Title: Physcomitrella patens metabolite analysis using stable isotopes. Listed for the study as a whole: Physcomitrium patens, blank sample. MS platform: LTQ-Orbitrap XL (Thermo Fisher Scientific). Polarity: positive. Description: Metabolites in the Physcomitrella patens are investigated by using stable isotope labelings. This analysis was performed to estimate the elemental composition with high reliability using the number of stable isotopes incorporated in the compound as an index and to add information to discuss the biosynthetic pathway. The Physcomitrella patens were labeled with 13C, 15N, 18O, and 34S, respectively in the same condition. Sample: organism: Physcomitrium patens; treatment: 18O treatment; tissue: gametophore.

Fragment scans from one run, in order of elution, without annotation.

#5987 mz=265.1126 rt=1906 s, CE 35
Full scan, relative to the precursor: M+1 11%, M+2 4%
strong (>30%): 149.1322
medium (5-30%): 122.0331 144.1163 247.1818
weak (<5%): 207.1912 234.1797 248.2131

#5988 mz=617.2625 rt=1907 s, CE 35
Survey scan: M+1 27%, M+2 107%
strong (>30%): 480.2351
weak (<5%): 331.2614 468.2587 589.3312 599.2339

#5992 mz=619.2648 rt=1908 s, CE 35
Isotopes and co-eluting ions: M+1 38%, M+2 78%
strong (>30%): 482.2258
medium (5-30%): 333.1907 481.5333 601.3234
weak (<5%): 470.2826 591.2814 600.6191

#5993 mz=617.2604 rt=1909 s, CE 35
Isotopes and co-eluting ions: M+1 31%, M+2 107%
strong (>30%): 480.1519
medium (5-30%): 599.3087
weak (<5%): 331.2287 454.3772 468.2816 589.2144

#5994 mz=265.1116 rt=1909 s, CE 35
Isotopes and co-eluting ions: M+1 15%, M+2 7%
strong (>30%): 122.1135 149.1042
medium (5-30%): 144.0297 234.1567 247.0671
weak (<5%): 150.1801 223.0999 237.0963 248.1025

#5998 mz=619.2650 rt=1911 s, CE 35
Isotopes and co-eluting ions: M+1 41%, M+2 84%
strong (>30%): 482.1945
medium (5-30%): 601.4193
weak (<5%): 333.2528 470.2444 591.2680 600.7631

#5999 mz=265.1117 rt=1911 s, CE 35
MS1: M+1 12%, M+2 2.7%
strong (>30%): 122.0060 149.0634
medium (5-30%): 144.1400 234.1649 247.1156
weak (<5%): 150.1296 207.2013 219.1025 229.2457 248.2564

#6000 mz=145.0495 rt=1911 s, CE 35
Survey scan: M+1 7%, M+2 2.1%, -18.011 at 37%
strong (>30%): 127.0089
medium (5-30%): 98.9874
weak (<5%): 97.0929 104.0072 117.0722

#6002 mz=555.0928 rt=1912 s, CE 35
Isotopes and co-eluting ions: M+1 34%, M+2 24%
strong (>30%): 419.1129
medium (5-30%): 393.1559 394.1707 403.1465 420.1408 421.0604 513.0855
weak (<5%): 271.1122 395.2128 404.2844 435.0743 437.0869 514.1635 515.1861 537.2544

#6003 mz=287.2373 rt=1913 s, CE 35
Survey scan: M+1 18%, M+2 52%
strong (>30%): 229.2257 269.2583
medium (5-30%): 111.0495 227.1709 241.2527
weak (<5%): 135.0432 147.1627 159.1138 161.0948 175.1638 200.2534 213.1924 243.2198 259.1984

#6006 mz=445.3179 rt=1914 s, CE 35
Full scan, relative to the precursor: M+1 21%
strong (>30%): 227.1261
medium (5-30%): 167.1495 303.1799 429.1051
weak (<5%): 427.3409

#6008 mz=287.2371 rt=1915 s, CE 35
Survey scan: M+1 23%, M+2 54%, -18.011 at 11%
strong (>30%): 229.1812 269.2300
medium (5-30%): 111.0188 227.2071 230.2214 241.1272 270.2459
weak (<5%): 161.0877 173.1084 187.2423 189.2119 199.2023 213.2267 259.1645

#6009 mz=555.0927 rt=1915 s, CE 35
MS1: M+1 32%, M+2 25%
strong (>30%): 419.1010
medium (5-30%): 393.1356 394.1595 403.1694 420.1204 513.0998
weak (<5%): 271.1199 514.1924

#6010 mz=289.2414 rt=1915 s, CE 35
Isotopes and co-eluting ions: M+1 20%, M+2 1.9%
strong (>30%): 229.2282 269.2321
medium (5-30%): 113.0885 227.2589 241.2768 271.2144
weak (<5%): 135.1116 161.1141 171.1580 173.1009 175.1879 187.1299 213.2123 231.2613 243.1989 259.1249

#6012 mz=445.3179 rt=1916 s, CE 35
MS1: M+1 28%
strong (>30%): 227.1944
medium (5-30%): 167.1381 303.2280 429.0972
weak (<5%): 219.2314 427.3215

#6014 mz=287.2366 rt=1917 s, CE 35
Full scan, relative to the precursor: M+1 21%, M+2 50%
strong (>30%): 229.2262 269.2272
medium (5-30%): 111.1044 227.1713 230.2472 241.1882 270.3034
weak (<5%): 147.0747 149.1413 159.2045 161.1084 175.1269 187.1539 213.2446

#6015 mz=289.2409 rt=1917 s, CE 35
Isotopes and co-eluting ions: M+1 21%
strong (>30%): 229.1797 269.2033
medium (5-30%): 113.0996 227.2164 241.1846 271.2757
weak (<5%): 149.1734 161.1762 173.1093 175.1555 187.1398 189.1783 213.2508 259.2791

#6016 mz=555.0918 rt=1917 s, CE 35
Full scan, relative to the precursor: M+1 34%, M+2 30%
strong (>30%): 419.1336
medium (5-30%): 393.1176 394.1736 403.1549 420.0882 513.0161
weak (<5%): 271.2041 437.1337 514.1208

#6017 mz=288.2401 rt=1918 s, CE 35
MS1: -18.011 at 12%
strong (>30%): 230.1876 270.2315
medium (5-30%): 111.0091 242.1688
weak (<5%): 112.0850 162.1545 214.2363 260.1866

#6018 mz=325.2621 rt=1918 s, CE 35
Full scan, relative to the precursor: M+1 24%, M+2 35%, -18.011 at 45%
strong (>30%): 114.0561 307.1074
medium (5-30%): 154.1512 199.1264 210.2439 227.0800 233.2029 243.1664 251.2047 265.2009 266.2865 267.2280 279.0951 280.2784 289.2071 305.1745 308.0938 314.1948 315.8998
weak (<5%): 162.9008 229.1742 261.1678

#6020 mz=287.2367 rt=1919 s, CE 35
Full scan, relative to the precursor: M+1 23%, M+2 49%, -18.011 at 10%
strong (>30%): 229.2567 269.2710
medium (5-30%): 111.0459 227.1756 230.2208 241.1242 270.2622
weak (<5%): 173.2240 175.1663 187.1763 199.1880 213.2179 259.3162

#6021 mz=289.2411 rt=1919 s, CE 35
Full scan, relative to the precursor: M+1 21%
strong (>30%): 229.2020 269.2646
medium (5-30%): 227.1995 230.2479 241.2228 270.3282 271.2257
weak (<5%): 149.1719 159.1305 161.0790 173.1953 175.2028 187.1573 213.2127 231.2911

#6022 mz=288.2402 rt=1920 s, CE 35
strong (>30%): 230.1685 270.2389
medium (5-30%): 111.0434 228.2745 229.2643 242.2126
weak (<5%): 112.0709 190.2137 200.2095 214.2588 260.3195

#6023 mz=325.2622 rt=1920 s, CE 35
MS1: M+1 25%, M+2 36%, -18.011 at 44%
strong (>30%): 114.1494 307.2255
medium (5-30%): 154.1902 163.0822 171.1011 199.2532 210.1414 211.1528 226.8840 233.1795 243.2608 247.2439 251.2391 265.2115 266.2253 267.2010 279.1587 280.2969 282.2458 289.3535
weak (<5%): 185.1915 308.1754

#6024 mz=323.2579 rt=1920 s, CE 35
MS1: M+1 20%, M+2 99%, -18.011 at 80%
strong (>30%): 305.2063
medium (5-30%): 169.1291 185.0114 208.9706 211.1634 219.2574 233.2709 241.2773 245.3007 246.9667 261.2055 263.2617 265.2628 277.2195 281.0246 281.8666 287.2395 295.1207 303.1523 306.1011 307.9828
weak (<5%): 267.2750

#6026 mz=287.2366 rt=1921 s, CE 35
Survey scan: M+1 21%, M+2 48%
strong (>30%): 229.1962 269.2716
medium (5-30%): 111.0574 227.2037 230.2764 241.1099 270.2892
weak (<5%): 159.0347 173.1194 175.1946 187.1640 189.0921 199.0901 213.2016 259.2869

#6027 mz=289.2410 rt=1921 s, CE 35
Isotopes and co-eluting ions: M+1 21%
strong (>30%): 229.2373 269.2826
medium (5-30%): 113.0994 227.1808 241.1736 271.1975
weak (<5%): 161.0766 173.2226 187.1973 189.2250 213.1514 231.2220 243.2176 259.3182

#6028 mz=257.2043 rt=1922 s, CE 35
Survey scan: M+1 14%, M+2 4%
strong (>30%): 129.9904 175.1157
medium (5-30%): 88.0719 105.0440 187.2235 212.0686 239.1579
weak (<5%): 83.0893 197.2370 198.2142 201.2090 215.1526

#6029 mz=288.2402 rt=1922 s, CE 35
strong (>30%): 230.2585 270.2408
medium (5-30%): 111.0827 228.1665 229.2257 242.2187
weak (<5%): 112.0845 176.1729 200.2028 227.2585 260.2602 271.0170

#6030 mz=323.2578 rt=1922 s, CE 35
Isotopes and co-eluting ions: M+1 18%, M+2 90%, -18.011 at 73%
strong (>30%): 305.1714
medium (5-30%): 209.1856 211.1530 245.1772 277.1795 281.1938 287.2289 303.2498 306.1425 313.7791
weak (<5%): 149.1852 179.2052 218.9622 225.1513 235.1510 237.2035 239.0857 257.1587 259.0915 267.1404 288.8472 299.9024

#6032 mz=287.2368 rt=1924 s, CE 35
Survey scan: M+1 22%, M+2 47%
strong (>30%): 229.1907 269.2521
medium (5-30%): 111.0901 227.1578 230.2484 241.1422 270.2728
weak (<5%): 149.1510 159.1983 161.0851 173.1738 175.2245 199.1976 243.2299 259.3130

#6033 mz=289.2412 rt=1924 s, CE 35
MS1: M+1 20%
strong (>30%): 229.2048 269.2232
medium (5-30%): 113.1093 227.2122 241.1712 271.2163
weak (<5%): 133.1496 161.1752 187.2113 215.2155 243.1829

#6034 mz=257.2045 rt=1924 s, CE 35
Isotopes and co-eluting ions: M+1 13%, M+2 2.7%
strong (>30%): 130.0139 175.1570 239.1402
medium (5-30%): 88.0354 105.1270 187.1622 201.1439 211.1684 211.9277 221.2020 229.0422 240.1861
weak (<5%): 95.0401 121.0206 138.1010 159.1904 160.9719 183.2171 197.1828 198.1722 199.1669 215.2172

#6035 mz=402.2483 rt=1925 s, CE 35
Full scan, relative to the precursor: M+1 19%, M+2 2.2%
strong (>30%): 384.1043
weak (<5%): 366.1071

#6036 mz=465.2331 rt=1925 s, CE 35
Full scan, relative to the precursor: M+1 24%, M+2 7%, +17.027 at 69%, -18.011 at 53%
strong (>30%): 446.5343 447.2501
medium (5-30%): 171.0763 232.0322 237.2874 349.2186 369.0558 373.2578 374.6867 391.2813 404.3635 406.2068 407.4227 419.1697 424.1027 429.0630 437.1890 441.7053 445.0616 448.1304 455.6941 456.5522

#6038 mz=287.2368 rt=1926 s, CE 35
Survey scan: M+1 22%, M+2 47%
strong (>30%): 229.2599 269.3116
medium (5-30%): 111.1487 227.1873 230.2713 241.1553 270.2906
weak (<5%): 135.1320 149.0609 159.1124 175.2259 187.1817 200.1630 213.1509 228.2475 242.2664 243.2033 268.2014

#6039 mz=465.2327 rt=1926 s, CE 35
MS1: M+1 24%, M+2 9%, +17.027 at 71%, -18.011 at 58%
strong (>30%): 447.0660
medium (5-30%): 171.2101 373.1338 382.6931 405.2593 419.3937 424.1441 428.8208 445.3382
weak (<5%): 197.1520 199.2173 284.9576 355.7757 363.1167 369.2953 381.3085 411.2348 417.8962 433.5061 443.0440 447.9380 455.9342

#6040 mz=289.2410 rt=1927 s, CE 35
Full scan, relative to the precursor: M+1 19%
strong (>30%): 229.2281 269.3188
medium (5-30%): 113.0070 171.1434 227.1992 241.2124 271.1296
weak (<5%): 133.1556 145.0927 149.1785 159.1586 161.1678 163.1979 173.1438 185.1768 201.2166 213.1528 243.0928 244.1936 261.0550

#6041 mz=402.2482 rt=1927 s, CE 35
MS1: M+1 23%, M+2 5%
strong (>30%): 384.1181

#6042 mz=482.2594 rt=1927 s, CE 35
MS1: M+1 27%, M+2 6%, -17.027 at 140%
strong (>30%): 446.7915 464.5684
medium (5-30%): 216.9554 428.6976 462.2479
weak (<5%): 231.0500 248.9138 358.8761 376.9714 446.0831 463.6607

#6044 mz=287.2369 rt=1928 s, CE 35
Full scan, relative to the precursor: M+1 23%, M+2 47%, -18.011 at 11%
strong (>30%): 229.2065 269.1694
medium (5-30%): 111.0696 227.1562 230.2136 241.2222 270.2461
weak (<5%): 85.9504 130.1038 132.0538 159.1428 161.2114 173.2097 175.1575 187.1713 189.2432 199.2157 200.1711 213.1592 245.2393 259.2001

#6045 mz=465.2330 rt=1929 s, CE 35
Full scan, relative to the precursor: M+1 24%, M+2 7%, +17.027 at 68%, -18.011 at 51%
strong (>30%): 447.1337
medium (5-30%): 230.9720 317.9080 373.0937 419.1039 421.7831 429.0875 446.4393 448.3642 449.1332 455.2579 456.0148
weak (<5%): 246.1865 324.7389 377.0452 381.2584 393.3432 402.4528 407.1143 423.9989 430.2778 445.3325

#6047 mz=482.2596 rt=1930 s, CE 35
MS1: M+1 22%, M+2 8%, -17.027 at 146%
strong (>30%): 446.9130 464.5046
medium (5-30%): 446.1799 462.3165 463.5468
weak (<5%): 216.9859 359.3972 401.1397 407.4937 418.4498 428.3006 429.0170 472.5332

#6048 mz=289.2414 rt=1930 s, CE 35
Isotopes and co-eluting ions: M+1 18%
strong (>30%): 229.2211 269.2346 271.1856
medium (5-30%): 113.0257 171.1083 213.1450 231.2453 241.2620
weak (<5%): 145.0364 173.2112 179.0811 187.2009 193.2250 199.1941 203.2584 215.0560 227.2837 243.2238 244.2579 247.3001 259.1181 261.2255

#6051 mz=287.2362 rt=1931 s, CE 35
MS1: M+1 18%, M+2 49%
strong (>30%): 229.2422 269.2653
medium (5-30%): 111.0425 132.1184 200.2001 227.1089 241.2000 259.0389
weak (<5%): 86.0741 145.1201 147.0531 173.1877 175.0507 185.1393 187.1676 189.2130 199.1776 213.2152 245.2874 273.2431

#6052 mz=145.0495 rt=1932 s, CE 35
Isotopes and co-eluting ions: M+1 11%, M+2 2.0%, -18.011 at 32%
strong (>30%): 127.0285
medium (5-30%): 98.9961
weak (<5%): 85.0416 104.0423 117.1191

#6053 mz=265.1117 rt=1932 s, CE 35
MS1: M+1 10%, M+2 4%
strong (>30%): 122.1067 149.1721
medium (5-30%): 144.1621 234.0335 247.2391
weak (<5%): 150.1046 207.0800 223.1301 229.1760 237.2535 248.1629

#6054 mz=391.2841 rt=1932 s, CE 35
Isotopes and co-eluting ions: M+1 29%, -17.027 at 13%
strong (>30%): 149.0040 278.8919
medium (5-30%): 167.1109 299.0214 373.1759
weak (<5%): 258.8255 331.3256 333.3024 355.2763 363.1413 371.1237 374.0935 382.0351

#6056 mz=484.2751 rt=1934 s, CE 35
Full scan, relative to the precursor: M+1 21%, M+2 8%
strong (>30%): 248.9786 282.0527
medium (5-30%): 231.1738 247.8970 266.2939 284.1740 304.9044 464.2751 465.2401 466.1894 467.1626
weak (<5%): 264.9504 266.8995 283.1841 299.0494 392.3479 393.2742 421.8044 440.1617 446.4514 448.1893 474.1832

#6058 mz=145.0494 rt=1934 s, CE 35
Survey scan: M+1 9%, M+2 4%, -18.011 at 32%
strong (>30%): 127.0019
medium (5-30%): 99.0508
weak (<5%): 96.9928 103.9903

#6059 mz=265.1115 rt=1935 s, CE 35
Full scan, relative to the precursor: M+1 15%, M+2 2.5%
strong (>30%): 149.0338
medium (5-30%): 122.1345 144.0909 247.1354
weak (<5%): 219.1921 229.2423 234.2244 248.1363

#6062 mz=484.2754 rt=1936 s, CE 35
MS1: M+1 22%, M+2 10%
strong (>30%): 248.9060 282.0101
medium (5-30%): 231.0119 284.0045 304.8422 464.4200 465.4258 466.2408
weak (<5%): 266.2679 266.9842

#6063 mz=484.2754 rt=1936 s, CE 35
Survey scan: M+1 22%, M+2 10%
strong (>30%): 248.9865 250.0141 282.0704 283.1272 467.1176
medium (5-30%): 231.1568 232.0952 265.7037 266.7819 284.0098 285.2321 304.7843 305.8564 360.1956 393.3371 441.3591 449.2051 475.7583
weak (<5%): 263.2552 322.7949 439.2503 465.3484

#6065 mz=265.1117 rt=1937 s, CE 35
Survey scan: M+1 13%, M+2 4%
strong (>30%): 122.0391 149.0828
medium (5-30%): 144.0344 234.1002 247.1582
weak (<5%): 117.1349 207.1908 223.1490 248.1491

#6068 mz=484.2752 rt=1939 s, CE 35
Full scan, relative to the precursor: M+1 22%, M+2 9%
strong (>30%): 248.8522 282.0245
medium (5-30%): 230.9486 284.1413 304.7939 465.2892 466.1839
weak (<5%): 250.0091 266.0766 266.8858 283.3141 304.1855 464.4808 467.2598

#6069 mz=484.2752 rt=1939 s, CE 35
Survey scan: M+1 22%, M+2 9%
strong (>30%): 248.9165 250.1062 282.0766 283.0693 467.2904
medium (5-30%): 231.0860 232.1310 266.2766 267.0906 283.9820 285.1514 304.7041 305.9349 323.7170 392.2972 438.9511 441.3643
weak (<5%): 397.0859 423.2461 425.1393 447.0210 475.7425

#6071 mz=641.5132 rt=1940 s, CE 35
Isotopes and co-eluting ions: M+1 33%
strong (>30%): 549.4255 623.3550
medium (5-30%): 287.3517 337.3929 339.2881 543.3981 557.3437 567.5200 621.2720
weak (<5%): 269.3050 359.0900 365.3214 381.2930 423.5032 473.5106 489.5362 499.3367 503.2937 529.2016 531.6069 605.4659 613.3456

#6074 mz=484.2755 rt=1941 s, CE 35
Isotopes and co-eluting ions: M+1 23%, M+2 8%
strong (>30%): 248.8989 282.0559
medium (5-30%): 230.8975 284.1670 304.2666 304.8744 464.2804 465.2877 466.2469 467.1291
weak (<5%): 249.9052 265.2337 340.1218 392.1004 392.7527 446.5456 448.2813 463.0669

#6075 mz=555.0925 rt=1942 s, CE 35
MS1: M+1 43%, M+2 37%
strong (>30%): 403.1411 429.1225
medium (5-30%): 271.1360 404.1477 419.1309 430.0710 537.1414 538.1392
weak (<5%): 270.2130 393.0873 420.1934 481.1882

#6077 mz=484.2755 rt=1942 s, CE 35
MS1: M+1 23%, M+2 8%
strong (>30%): 248.9781 249.9745 283.1108 467.2215
medium (5-30%): 230.9513 240.2393 282.0754 285.1123 298.1558 304.8109 323.2826 347.1906 353.9771 359.1475 427.0710 439.1181 441.0442 448.8184 468.0895 470.2996 476.3510
weak (<5%): 341.0686
